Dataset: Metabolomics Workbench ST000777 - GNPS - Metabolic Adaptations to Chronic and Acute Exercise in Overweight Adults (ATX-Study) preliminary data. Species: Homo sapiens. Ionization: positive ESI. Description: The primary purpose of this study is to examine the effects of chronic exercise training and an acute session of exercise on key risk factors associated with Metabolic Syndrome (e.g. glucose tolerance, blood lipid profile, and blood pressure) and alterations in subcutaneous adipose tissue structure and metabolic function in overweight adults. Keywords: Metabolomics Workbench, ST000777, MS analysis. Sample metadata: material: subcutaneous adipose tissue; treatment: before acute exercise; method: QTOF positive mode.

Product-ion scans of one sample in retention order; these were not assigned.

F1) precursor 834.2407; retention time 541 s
834.2370, int 100 / 355.0681, int 11 / 561.4483, int 10 / 817.6778, int 7 / 577.5186, int 7 / 357.0672, int 7 / 356.0710, int 7 / 281.0488, int 6 / 589.4847, int 5 / 523.4720, int 5 / 519.4423, int 4 / 547.4673, int 4 / 617.5082, int 4 / 535.4350, int 4 / 521.4608, int 4 / 799.6832, int 3 / 221.0846, int 3 / 537.4564, int 3 / 563.4673, int 3 / 781.6556, int 3 / 575.4994, int 2 / 549.4864, int 2

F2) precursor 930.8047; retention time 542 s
631.4910, int 100 / 603.5342, int 43 / 913.7460, int 13 / 293.2124, int 12 / 629.4777, int 12 / 88.1128, int 11 / 895.7370, int 8 / 633.5071, int 7 / 879.7465, int 4 / 613.4780, int 3 / 601.5121, int 3 / 657.5139, int 2 / 577.5198, int 2 / 895.7027, int 2 / 615.4899, int 1 / 877.7121, int 1 / 59.0631, int 1 / 895.7753, int 1

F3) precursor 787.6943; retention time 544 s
490.3950, int 100 / 600.5052, int 73 / 770.6358, int 67 / 489.3912, int 67 / 492.4124, int 40 / 598.4864, int 40 / 491.4058, int 27 / 599.5030, int 22 / 184.0721, int 13 / 597.4827, int 12 / 752.6176, int 9 / 544.4440, int 8 / 572.4733, int 7 / 516.4119, int 5 / 261.2232, int 5 / 488.3781, int 5 / 543.4354, int 5 / 487.3665, int 4 / 515.4087, int 4 / 263.2369, int 4 / 264.2419, int 3 / 574.4961, int 3

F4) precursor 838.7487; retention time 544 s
549.4858, int 100 / 838.7424, int 95 / 523.4702, int 80 / 547.4709, int 76 / 521.4558, int 44 / 575.5009, int 41 / 803.7084, int 32 / 821.7181, int 27 / 577.5168, int 19 / 551.5020, int 15 / 565.4777, int 11 / 593.5039, int 8 / 564.4697, int 6 / 539.4579, int 5 / 550.4901, int 4 / 592.4955, int 4 / 538.4509, int 4 / 621.5342, int 3 / 524.4738, int 3 / 567.4924, int 3 / 522.4581, int 2 / 563.4678, int 2

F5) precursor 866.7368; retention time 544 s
831.7324, int 100 / 549.4783, int 49 / 577.5098, int 48 / 576.5045, int 46 / 575.4957, int 45 / 550.4860, int 33 / 548.4728, int 30 / 551.4929, int 29 / 574.4863, int 29 / 849.7428, int 23 / 603.5237, int 19 / 602.5203, int 15 / 547.4720, int 11 / 813.7194, int 8 / 573.4841, int 7 / 830.7321, int 7 / 601.5181, int 4 / 848.7421, int 4 / 578.5237, int 3 / 579.5212, int 3 / 593.5170, int 2 / 620.5356, int 2

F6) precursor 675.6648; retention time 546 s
640.6281, int 100 / 360.3519, int 20 / 675.6638, int 10 / 658.6351, int 2

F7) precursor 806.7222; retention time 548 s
806.7136, int 100 / 575.5031, int 31 / 88.1139, int 30 / 547.4701, int 13 / 549.4856, int 4 / 577.5219, int 3 / 789.6583, int 2 / 521.4534, int 2 / 533.4224, int 2 / 577.4955, int 2 / 603.5268, int 2 / 523.4674, int 1 / 495.4376, int 1 / 519.4394, int 1 / 507.4016, int 1 / 102.1288, int 1 / 576.5022, int 1 / 561.3490, int 1 / 465.3890, int 1 / 453.3616, int 1 / 579.5156, int 1 / 702.5850, int 1

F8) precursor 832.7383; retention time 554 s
832.7314, int 100 / 601.5175, int 31 / 88.1136, int 25 / 573.4858, int 17 / 575.4996, int 9 / 521.4583, int 3 / 815.6626, int 3 / 603.5270, int 2 / 547.4691, int 2 / 549.4835, int 2 / 533.4162, int 1 / 550.4875, int 1 / 535.4346, int 1 / 545.4520, int 1 / 576.5057, int 1 / 577.5200, int 1 / 559.4374, int 1 / 519.4451, int 1 / 561.4472, int 1 / 830.0730, int 1

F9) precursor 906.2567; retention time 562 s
906.2529, int 100 / 429.0877, int 19 / 870.7687, int 14 / 355.0714, int 9 / 281.0541, int 5 / 341.0204, int 5 / 588.5011, int 4 / 589.5114, int 3 / 600.5070, int 3 / 221.0858, int 3 / 605.5189, int 3 / 606.5113, int 3 / 503.1028, int 2 / 871.7635, int 2 / 590.5194, int 2 / 576.5067, int 2 / 603.5311, int 2 / 871.7346, int 2 / 587.4928, int 2 / 415.0385, int 2 / 604.5410, int 1 / 578.5229, int 1

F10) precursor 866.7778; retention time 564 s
577.5187, int 100 / 866.7733, int 94 / 575.5024, int 65 / 549.4872, int 50 / 551.5012, int 31 / 593.5056, int 25 / 849.7513, int 21 / 592.5016, int 19 / 831.7410, int 19 / 566.4831, int 10 / 579.5278, int 10 / 567.4894, int 10 / 578.5248, int 9 / 621.5353, int 8 / 550.4916, int 6 / 591.5008, int 5 / 620.5338, int 5 / 547.4713, int 4 / 565.4864, int 4 / 595.5188, int 3 / 603.5370, int 2 / 313.2731, int 2

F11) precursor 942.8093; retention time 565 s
942.8028, int 100 / 907.7693, int 36 / 603.5336, int 13 / 925.7814, int 9 / 601.5139, int 7 / 627.5325, int 5 / 625.5135, int 5 / 643.5266, int 5 / 653.5543, int 5 / 645.5432, int 5 / 602.5168, int 4 / 629.5470, int 4 / 617.5074, int 3 / 669.5411, int 3 / 618.5150, int 3 / 575.5020, int 3 / 623.5015, int 3 / 593.5101, int 2 / 619.5235, int 2 / 621.5433, int 2 / 628.5330, int 2 / 616.4973, int 2

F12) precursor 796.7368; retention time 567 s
796.7349, int 100 / 102.1285, int 52 / 523.4686, int 2 / 88.1129, int 1 / 100.1133, int 1 / 537.4896, int 1 / 60.0833, int 1 / 197.0799, int 1 / 595.4741, int 1 / 74.0976, int 1 / 794.2015, int 1 / 542.4088, int 1 / 779.7620, int 1 / 523.3552, int 1 / 493.4343, int 1

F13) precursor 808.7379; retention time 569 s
808.7315, int 100 / 577.5178, int 88 / 88.1141, int 56 / 549.4865, int 19 / 523.4702, int 4 / 791.6738, int 4 / 535.4349, int 2 / 551.5027, int 2 / 521.4545, int 2 / 605.5490, int 1 / 509.4153, int 1

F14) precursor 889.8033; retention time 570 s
616.5009, int 100 / 576.5065, int 71 / 872.7415, int 59 / 615.4980, int 45 / 575.5027, int 39 / 592.5024, int 39 / 854.7272, int 28 / 578.5206, int 26 / 590.4857, int 25 / 591.4990, int 17 / 589.4823, int 16 / 577.5176, int 14 / 618.5219, int 7 / 598.4888, int 7 / 604.5367, int 7 / 602.5230, int 7 / 574.4893, int 6 / 617.5117, int 4 / 746.5983, int 4 / 603.5300, int 4 / 572.4714, int 4 / 601.5192, int 4

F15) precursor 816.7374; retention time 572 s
519.4410, int 100 / 599.5035, int 56 / 799.6793, int 32 / 545.4553, int 28 / 573.4854, int 23 / 517.4257, int 16 / 521.4558, int 15 / 601.5163, int 11 / 571.4716, int 6 / 494.4259, int 6 / 495.4300, int 5 / 781.6707, int 4 / 543.4382, int 4 / 547.4692, int 4 / 263.2369, int 3 / 493.4241, int 3 / 627.5306, int 2 / 261.2205, int 2 / 814.0873, int 1 / 337.2733, int 1 / 542.4256, int 1 / 245.2277, int 1

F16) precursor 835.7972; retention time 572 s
88.1137, int 100 / 576.5060, int 77 / 575.5031, int 30 / 604.5380, int 27 / 578.5204, int 16 / 89.1165, int 13 / 603.5341, int 8 / 550.4907, int 7 / 577.5170, int 6 / 818.6945, int 5 / 549.4872, int 4 / 548.4713, int 4 / 524.4724, int 3 / 562.4532, int 2 / 523.4705, int 2 / 547.4705, int 2 / 833.0807, int 2 / 561.4489, int 1 / 522.4588, int 1 / 536.4373, int 1 / 769.6332, int 1

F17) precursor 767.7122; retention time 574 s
493.4166, int 100 / 578.5138, int 84 / 494.4201, int 81 / 468.4105, int 68 / 469.4167, int 66 / 577.5082, int 65 / 492.4128, int 54 / 467.4026, int 52 / 470.4185, int 41 / 550.4832, int 39 / 580.5295, int 35 / 522.4521, int 34 / 549.4795, int 31 / 521.4472, int 30 / 579.5242, int 29 / 576.5056, int 27 / 466.3974, int 24 / 520.4423, int 13 / 551.4970, int 13 / 495.4335, int 12 / 552.4977, int 12 / 491.4107, int 12

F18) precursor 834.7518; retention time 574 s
834.7454, int 100 / 88.1136, int 46 / 577.5193, int 44 / 575.5037, int 29 / 603.5331, int 16 / 523.4717, int 14 / 549.4888, int 13 / 817.6921, int 5 / 561.4526, int 3 / 547.4707, int 3 / 521.4537, int 2 / 605.5469, int 1 / 535.4413, int 1 / 551.5037, int 1 / 832.0783, int 1 / 589.4845, int 1 / 561.3529, int 1 / 832.1071, int 1

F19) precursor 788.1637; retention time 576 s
184.0723, int 100 / 565.5070, int 74 / 523.4773, int 45 / 489.4006, int 43 / 549.4706, int 42 / 549.4955, int 42 / 603.5421, int 40 / 491.4141, int 36 / 605.5740, int 32 / 571.4708, int 31 / 551.5118, int 31 / 517.4244, int 30 / 488.4836, int 29 / 490.5056, int 22 / 313.2670, int 17 / 184.0885, int 13 / 564.4995, int 8 / 521.4373, int 7

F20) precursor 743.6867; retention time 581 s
743.6819, int 100 / 497.4473, int 24 / 469.4133, int 20 / 498.4467, int 19 / 526.4818, int 18 / 525.4771, int 17 / 470.4164, int 16 / 468.4117, int 14 / 496.4439, int 13 / 524.4715, int 9 / 554.5096, int 6 / 467.4109, int 5 / 553.5106, int 3 / 495.4313, int 2 / 552.4965, int 1 / 240.2450, int 1 / 442.3756, int 1 / 184.0725, int 1 / 523.4755, int 1 / 741.3474, int 1 / 441.3961, int 1

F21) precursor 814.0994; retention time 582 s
88.1132, int 100 / 89.1168, int 64 / 591.5319, int 49 / 184.0746, int 47 / 722.6725, int 40 / 577.5303, int 36 / 88.1207, int 14 / 519.4400, int 11 / 109.1040, int 5

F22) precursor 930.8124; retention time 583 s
930.8052, int 100 / 631.5265, int 27 / 617.5307, int 20 / 913.7756, int 15 / 848.6797, int 10 / 603.5284, int 10 / 633.5491, int 10 / 601.5203, int 5 / 615.5223, int 4 / 591.5307, int 4 / 772.6572, int 4 / 643.5363, int 3 / 629.5229, int 3 / 895.7749, int 3 / 485.3619, int 2 / 88.1159, int 2 / 577.5012, int 1 / 629.5842, int 1 / 913.8503, int 1 / 845.6630, int 1 / 657.5481, int 1 / 293.2266, int 1

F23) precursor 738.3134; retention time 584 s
493.4226, int 100 / 521.4550, int 84 / 495.4418, int 76 / 577.5161, int 73 / 439.3824, int 64 / 465.3894, int 63 / 549.4837, int 40 / 523.4658, int 35 / 467.4145, int 25 / 465.3631, int 25 / 721.6478, int 20 / 467.4344, int 16

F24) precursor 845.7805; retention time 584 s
548.4738, int 100 / 828.7091, int 82 / 547.4676, int 74 / 600.5011, int 55 / 574.4895, int 49 / 549.4777, int 48 / 546.4584, int 39 / 599.4970, int 38 / 550.4833, int 32 / 573.4839, int 31 / 602.5170, int 22 / 545.4532, int 22 / 601.5156, int 15 / 598.4891, int 13 / 810.6985, int 11 / 572.4749, int 9 / 575.4977, int 6 / 827.7029, int 5 / 576.4987, int 5 / 544.4431, int 4 / 571.4701, int 4 / 263.2330, int 4

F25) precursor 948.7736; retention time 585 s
948.7764, int 100 / 631.5668, int 64 / 913.8201, int 63 / 603.5330, int 45 / 931.8306, int 27 / 657.5801, int 21 / 575.5071, int 20 / 633.5855, int 17 / 648.5575, int 6 / 629.5529, int 6 / 601.5231, int 5 / 605.5466, int 4 / 895.8041, int 4 / 649.5656, int 4 / 847.6401, int 3 / 577.5247, int 3 / 604.5350, int 3 / 649.5272, int 3 / 547.4697, int 3 / 651.5700, int 3 / 659.5780, int 3 / 602.5176, int 2

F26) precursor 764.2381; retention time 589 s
579.5445, int 100 / 617.1780, int 96 / 467.4079, int 61 / 575.5007, int 59 / 519.4534, int 56 / 465.3953, int 50 / 523.4611, int 37 / 184.0692, int 36 / 579.5156, int 34 / 491.4107, int 31 / 747.6367, int 26 / 491.3922, int 20 / 493.4007, int 16 / 547.4847, int 11 / 577.5274, int 6 / 493.4352, int 5 / 88.1094, int 2

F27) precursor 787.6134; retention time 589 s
787.6143, int 100 / 184.0735, int 15 / 502.4991, int 6 / 503.5034, int 5 / 265.2635, int 5 / 264.2639, int 4 / 769.6395, int 3 / 700.5331, int 1

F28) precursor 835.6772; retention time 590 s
835.6764, int 100 / 818.6871, int 12 / 818.7397, int 4 / 575.4972, int 4 / 523.4711, int 4 / 524.4760, int 4 / 536.4462, int 3 / 547.4715, int 3 / 775.6860, int 3 / 590.4860, int 3 / 495.4375, int 2 / 589.4788, int 2 / 549.4819, int 2 / 59.0628, int 2 / 521.4581, int 2 / 590.5348, int 2 / 278.2158, int 2 / 562.4432, int 2 / 535.4692, int 2 / 519.4363, int 2 / 575.5347, int 2 / 60.0832, int 1

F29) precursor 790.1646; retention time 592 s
605.5539, int 100 / 551.5119, int 50 / 492.5093, int 37 / 495.4380, int 32 / 493.4159, int 21 / 772.7422, int 20 / 493.4415, int 16 / 490.5089, int 13 / 491.4199, int 11 / 453.4032, int 10 / 184.0638, int 10 / 605.5266, int 6

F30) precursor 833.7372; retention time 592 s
833.7366, int 100 / 536.4716, int 13 / 562.4897, int 10 / 574.4926, int 8 / 535.4695, int 8 / 573.4862, int 6 / 534.4586, int 5 / 548.4726, int 5 / 816.7162, int 4 / 561.4868, int 4 / 547.4706, int 4 / 601.5173, int 4 / 602.5275, int 3 / 575.4979, int 3 / 588.5030, int 3 / 533.4578, int 3 / 521.4542, int 3 / 576.5037, int 2 / 519.4412, int 2 / 545.4565, int 2 / 590.5215, int 2 / 560.4727, int 2

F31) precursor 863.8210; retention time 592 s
88.1133, int 100 / 578.5225, int 42 / 552.5068, int 38 / 551.5052, int 20 / 576.5026, int 20 / 577.5168, int 20 / 846.7244, int 14 / 604.5372, int 12 / 89.1159, int 10 / 550.4874, int 9 / 606.5537, int 9 / 575.5016, int 7 / 590.4853, int 6 / 603.5360, int 5 / 549.4857, int 4 / 605.5544, int 4 / 589.4879, int 4 / 313.2777, int 3 / 314.2768, int 3 / 564.4730, int 2 / 828.7026, int 2

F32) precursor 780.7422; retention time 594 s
521.4571, int 100 / 481.4257, int 92 / 507.4412, int 87 / 535.4724, int 85 / 563.5035, int 80 / 509.4575, int 51 / 549.4883, int 34 / 577.5192, int 33 / 495.4413, int 29 / 493.4253, int 20 / 537.4879, int 20 / 591.5345, int 15 / 523.4720, int 7 / 763.6810, int 5 / 565.5206, int 3 / 265.2524, int 3 / 479.4119, int 2 / 467.4090, int 2 / 211.2063, int 2 / 551.5050, int 1 / 225.2213, int 1 / 183.1754, int 1

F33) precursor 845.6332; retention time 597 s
548.4725, int 100 / 600.5045, int 90 / 547.4698, int 82 / 828.7126, int 82 / 550.4892, int 74 / 574.4890, int 68 / 546.4589, int 55 / 572.4739, int 55 / 549.4857, int 53 / 599.5020, int 53 / 573.4862, int 42 / 545.4550, int 36 / 571.4708, int 31 / 602.5199, int 22 / 810.7027, int 19 / 576.5054, int 14 / 601.5175, int 10 / 261.2213, int 9 / 575.5015, int 8 / 827.7098, int 6 / 843.0385, int 5 / 263.2369, int 5

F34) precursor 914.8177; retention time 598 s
914.8083, int 100 / 603.5321, int 39 / 88.1135, int 34 / 897.7479, int 8 / 601.5175, int 3 / 615.4976, int 2 / 339.2889, int 1 / 577.5145, int 1 / 879.7311, int 1 / 605.5504, int 1 / 613.4773, int 1

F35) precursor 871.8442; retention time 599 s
854.7269, int 100 / 574.4878, int 87 / 576.5038, int 77 / 598.4886, int 77 / 573.4852, int 64 / 600.5033, int 60 / 575.5004, int 57 / 597.4857, int 49 / 572.4745, int 35 / 599.5015, int 34 / 836.7178, int 19 / 571.4711, int 19 / 261.2216, int 11 / 602.5207, int 8 / 262.2257, int 5 / 263.2370, int 5 / 868.9724, int 5 / 317.2472, int 4 / 548.4732, int 4 / 601.5165, int 4 / 626.5201, int 4 / 313.2735, int 4

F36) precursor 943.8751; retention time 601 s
88.1136, int 100 / 102.1286, int 34 / 89.1158, int 12 / 575.5012, int 10 / 602.5243, int 10 / 670.4405, int 9 / 940.8039, int 8 / 644.5363, int 8 / 604.5463, int 8 / 646.4427, int 6 / 103.1329, int 6 / 926.7469, int 6 / 576.5110, int 5 / 877.7335, int 5 / 669.4318, int 5 / 644.4259, int 5 / 672.4660, int 4

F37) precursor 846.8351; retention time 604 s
575.5009, int 100 / 547.4699, int 96 / 549.4858, int 79 / 601.5167, int 61 / 573.4855, int 61 / 829.7268, int 31 / 603.5325, int 25 / 263.2379, int 5 / 811.7163, int 5 / 237.2224, int 4 / 265.2537, int 4 / 844.0498, int 3 / 339.2905, int 3 / 577.5156, int 3 / 311.2589, int 2 / 551.5041, int 2 / 245.2275, int 2 / 135.1176, int 2 / 313.2747, int 2 / 121.1020, int 2 / 285.2427, int 1 / 521.4565, int 1

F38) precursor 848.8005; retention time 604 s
549.4808, int 100 / 577.5097, int 91 / 548.4757, int 83 / 576.5065, int 80 / 575.4983, int 65 / 550.4908, int 62 / 551.4946, int 62 / 603.5269, int 47 / 574.4908, int 36 / 602.5229, int 33 / 547.4719, int 29 / 831.7349, int 26 / 604.5376, int 12 / 605.5413, int 11 / 573.4876, int 11 / 601.5194, int 9 / 813.7191, int 5 / 846.0536, int 3 / 263.2374, int 2 / 265.2514, int 2 / 264.2401, int 2 / 237.2221, int 2

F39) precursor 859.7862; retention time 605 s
562.4915, int 100 / 600.5073, int 74 / 842.7294, int 54 / 561.4886, int 50 / 564.5066, int 40 / 560.4742, int 35 / 599.5027, int 33 / 602.5212, int 31 / 574.4902, int 26 / 586.4921, int 23 / 563.5029, int 23 / 559.4731, int 18 / 588.5060, int 12 / 601.5185, int 12 / 573.4879, int 11 / 585.4893, int 11 / 824.7258, int 9 / 576.5089, int 9 / 587.4966, int 7 / 261.2212, int 4 / 575.5053, int 4 / 337.2777, int 3

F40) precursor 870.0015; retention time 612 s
855.7643, int 100 / 575.5081, int 61 / 572.4747, int 61 / 88.1168, int 56 / 89.1115, int 24 / 574.4792, int 20 / 572.5829, int 20

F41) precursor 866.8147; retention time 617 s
866.8096, int 100 / 88.1131, int 22 / 550.4832, int 8 / 524.4774, int 5 / 579.5250, int 4 / 578.5233, int 3 / 601.5106, int 2 / 549.4897, int 2 / 806.7376, int 2 / 523.4802, int 2 / 575.5070, int 2 / 566.5087, int 1 / 806.6775, int 1 / 549.4682, int 1 / 606.5491, int 1 / 578.4922, int 1 / 563.4843, int 1 / 550.5206, int 1 / 831.7250, int 1 / 806.7757, int 1 / 88.0777, int 1

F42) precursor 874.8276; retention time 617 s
575.5006, int 100 / 601.5165, int 81 / 577.5159, int 71 / 603.5320, int 43 / 857.7574, int 22 / 263.2375, int 4 / 265.2527, int 3 / 839.7453, int 3 / 339.2896, int 3 / 313.2744, int 2 / 871.9926, int 2 / 573.4864, int 2 / 239.2364, int 1 / 245.2267, int 1 / 549.4805, int 1

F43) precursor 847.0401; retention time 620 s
575.4985, int 100 / 549.4859, int 86 / 573.4867, int 67 / 547.4671, int 67 / 601.5169, int 33 / 829.7405, int 18 / 829.7186, int 14 / 603.5287, int 14 / 577.5223, int 9 / 601.5643, int 9 / 313.2635, int 6 / 263.2309, int 6 / 601.5539, int 5 / 573.5159, int 5 / 551.5197, int 5 / 239.2354, int 4 / 551.4868, int 2 / 603.5478, int 2 / 547.4346, int 2 / 545.4484, int 2 / 135.1145, int 2

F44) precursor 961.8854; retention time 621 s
961.8882, int 100 / 102.1290, int 22 / 879.7357, int 11 / 103.1323, int 8 / 958.8676, int 1 / 116.1440, int 1

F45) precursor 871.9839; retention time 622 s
854.7252, int 100 / 574.4864, int 96 / 576.5000, int 74 / 574.4608, int 41 / 577.5094, int 33 / 573.4623, int 33 / 601.5361, int 25 / 600.4886, int 25 / 575.5015, int 25 / 600.5205, int 17 / 597.4807, int 17 / 589.5104, int 17 / 573.4980, int 14 / 577.5382, int 8

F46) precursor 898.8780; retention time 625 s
577.5179, int 100 / 601.5175, int 83 / 599.5017, int 82 / 551.5027, int 76 / 625.5181, int 58 / 881.7585, int 57 / 603.5342, int 20 / 313.2667, int 13 / 579.5342, int 7 / 597.4870, int 7 / 287.2360, int 7 / 339.2888, int 7 / 575.5012, int 6 / 863.7422, int 5 / 269.2259, int 5 / 203.1801, int 4

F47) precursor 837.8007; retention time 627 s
564.5065, int 100 / 538.4915, int 69 / 578.5227, int 61 / 537.4877, int 43 / 563.5037, int 39 / 577.5190, int 26 / 550.4900, int 23 / 592.5383, int 18 / 552.5060, int 16 / 549.4899, int 10 / 566.5225, int 8 / 591.5374, int 8 / 551.5007, int 7 / 536.4757, int 6 / 524.4738, int 6 / 535.4692, int 4 / 820.7433, int 4 / 565.5192, int 3 / 523.4696, int 3 / 606.5504, int 2

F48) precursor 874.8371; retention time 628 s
601.5172, int 100 / 575.5018, int 92 / 577.5169, int 89 / 857.7569, int 22 / 603.5328, int 18 / 573.4871, int 11 / 579.5331, int 8 / 263.2379, int 5 / 551.5032, int 5 / 313.2742, int 4 / 839.7463, int 4 / 339.2895, int 4 / 265.2526, int 3 / 245.2276, int 2 / 239.2378, int 2 / 871.9868, int 2 / 605.5508, int 1 / 337.2733, int 1 / 319.2639, int 1

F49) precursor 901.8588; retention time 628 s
602.5209, int 100 / 604.5366, int 80 / 601.5181, int 67 / 884.7772, int 51 / 603.5339, int 49 / 600.5069, int 35 / 628.5385, int 19 / 599.5029, int 18 / 606.5530, int 16 / 578.5219, int 15 / 577.5178, int 9 / 866.7654, int 8 / 627.5340, int 8 / 605.5504, int 8 / 339.2900, int 4 / 552.5055, int 4 / 576.5069, int 4 / 263.2374, int 3 / 898.9200, int 3 / 265.2523, int 3 / 551.5014, int 2 / 575.5016, int 2

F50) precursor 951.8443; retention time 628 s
604.5373, int 100 / 606.5536, int 79 / 603.5349, int 61 / 652.5361, int 46 / 605.5487, int 44 / 934.7958, int 35 / 650.5244, int 21 / 651.5332, int 19 / 649.5195, int 14 / 654.5547, int 7 / 313.2565, int 6 / 630.5505, int 6 / 295.2437, int 6 / 339.2887, int 5 / 311.2386, int 4

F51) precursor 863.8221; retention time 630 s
564.5063, int 100 / 590.5220, int 77 / 563.5029, int 54 / 604.5364, int 43 / 576.5067, int 41 / 589.5175, int 40 / 578.5244, int 40 / 566.5215, int 40 / 575.5035, int 24 / 577.5167, int 24 / 565.5193, int 22 / 603.5334, int 19 / 562.4896, int 13 / 592.5354, int 11 / 550.4898, int 7 / 561.4904, int 6 / 846.7626, int 6 / 591.5369, int 6 / 549.4877, int 4 / 606.5563, int 4 / 618.5514, int 4 / 861.0309, int 2

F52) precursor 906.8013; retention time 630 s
606.5434, int 100 / 605.5361, int 99 / 607.5462, int 69 / 604.5335, int 54 / 74.0987, int 19 / 889.8127, int 17 / 623.5067, int 14 / 888.8040, int 9 / 649.5128, int 9 / 608.5567, int 8 / 603.5359, int 8 / 893.7509, int 7 / 609.5822, int 6 / 100.1143, int 4 / 631.5710, int 3 / 602.5117, int 3

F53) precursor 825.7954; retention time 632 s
825.7831, int 100 / 552.5031, int 39 / 551.5013, int 19 / 524.4731, int 13 / 580.5329, int 8 / 523.4674, int 7 / 579.5403, int 5 / 752.7252, int 2 / 823.1009, int 1 / 686.6919, int 1 / 239.2395, int 1 / 607.5737, int 1

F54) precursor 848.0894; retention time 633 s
577.5161, int 100 / 548.4765, int 97 / 602.5265, int 26

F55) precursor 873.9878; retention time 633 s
575.5095, int 100 / 574.4935, int 75 / 576.5012, int 69 / 600.5015, int 66 / 576.5223, int 63 / 856.7525, int 63 / 578.5273, int 26 / 577.5162, int 25 / 603.5472, int 21 / 856.7241, int 19 / 599.4846, int 18 / 599.4964, int 16 / 599.5205, int 16 / 591.5356, int 16 / 261.2170, int 14 / 573.4733, int 10 / 602.5272, int 8 / 573.4953, int 5

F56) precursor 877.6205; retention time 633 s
577.5165, int 100 / 578.5200, int 95 / 604.5363, int 78 / 603.5327, int 68 / 860.7764, int 10 / 576.5063, int 9 / 575.5025, int 6 / 580.5349, int 5 / 265.2526, int 4 / 606.5522, int 4 / 579.5341, int 3 / 874.9951, int 3 / 605.5481, int 2 / 266.2561, int 2 / 339.2904, int 2 / 239.2367, int 1 / 313.2739, int 1

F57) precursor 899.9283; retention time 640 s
602.5198, int 100 / 600.5077, int 76 / 882.7582, int 62 / 601.5185, int 47 / 599.4993, int 34 / 578.5193, int 21 / 603.5463, int 14 / 604.5456, int 12 / 864.7461, int 9 / 577.5159, int 9 / 617.5450, int 9 / 626.5267, int 7 / 628.5262, int 6 / 600.6060, int 6 / 626.5058, int 6 / 896.9119, int 6 / 604.5228, int 6 / 625.5248, int 5 / 552.5464, int 5 / 619.5633, int 5 / 576.5076, int 4 / 551.5092, int 4

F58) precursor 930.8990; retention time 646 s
631.5622, int 100 / 603.5317, int 74 / 913.8191, int 12 / 629.5488, int 10 / 633.5804, int 8 / 605.5470, int 5 / 601.5175, int 5 / 265.2524, int 3 / 657.5801, int 3 / 575.5002, int 2 / 339.2892, int 2 / 895.8014, int 2 / 293.2831, int 1 / 577.5180, int 1 / 927.8687, int 1

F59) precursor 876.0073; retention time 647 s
576.5060, int 100 / 602.5199, int 84 / 578.5206, int 74 / 575.5010, int 50 / 577.5151, int 45 / 601.5184, int 36 / 858.7622, int 17 / 604.5365, int 15 / 603.5319, int 8 / 590.5500, int 4 / 840.7397, int 3 / 263.2352, int 2

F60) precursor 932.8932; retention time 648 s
633.5717, int 100 / 632.5677, int 89 / 605.5403, int 60 / 604.5368, int 59 / 631.5612, int 44 / 603.5311, int 30 / 915.8259, int 17 / 630.5526, int 17 / 635.5865, int 16 / 634.5847, int 15 / 602.5204, int 9 / 607.5569, int 8 / 606.5526, int 8 / 629.5470, int 5 / 659.5844, int 4 / 658.5812, int 3 / 601.5167, int 3 / 929.8736, int 3 / 577.5107, int 2 / 897.8160, int 2 / 576.5052, int 2 / 265.2523, int 2

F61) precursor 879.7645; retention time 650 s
606.5515, int 100 / 578.5202, int 92 / 580.5353, int 77 / 577.5167, int 52 / 605.5476, int 49 / 579.5318, int 45 / 862.7909, int 3 / 550.4907, int 2 / 608.5661, int 2 / 634.5835, int 2 / 552.5043, int 2 / 877.0016, int 2 / 265.2524, int 1 / 549.4850, int 1 / 607.5657, int 1 / 239.2371, int 1 / 551.5045, int 1

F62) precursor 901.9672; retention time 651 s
602.5215, int 100 / 604.5358, int 55 / 601.5162, int 52 / 603.5321, int 29 / 884.7760, int 21 / 600.5038, int 5 / 866.7646, int 3 / 599.5072, int 3 / 628.5377, int 3 / 578.5216, int 2 / 606.5544, int 2 / 339.2898, int 2 / 619.5626, int 2 / 605.5443, int 2 / 263.2368, int 2 / 265.2529, int 1

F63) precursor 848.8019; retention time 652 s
575.5005, int 100 / 549.4853, int 78 / 577.5159, int 44 / 551.5020, int 34 / 603.5317, int 21 / 831.7399, int 5 / 547.4661, int 4 / 591.5319, int 4 / 563.5195, int 2 / 589.5536, int 2 / 550.4915, int 2 / 265.2520, int 1 / 263.2371, int 1 / 548.4794, int 1 / 239.2379, int 1 / 576.5027, int 1 / 574.4854, int 1 / 313.2735, int 1
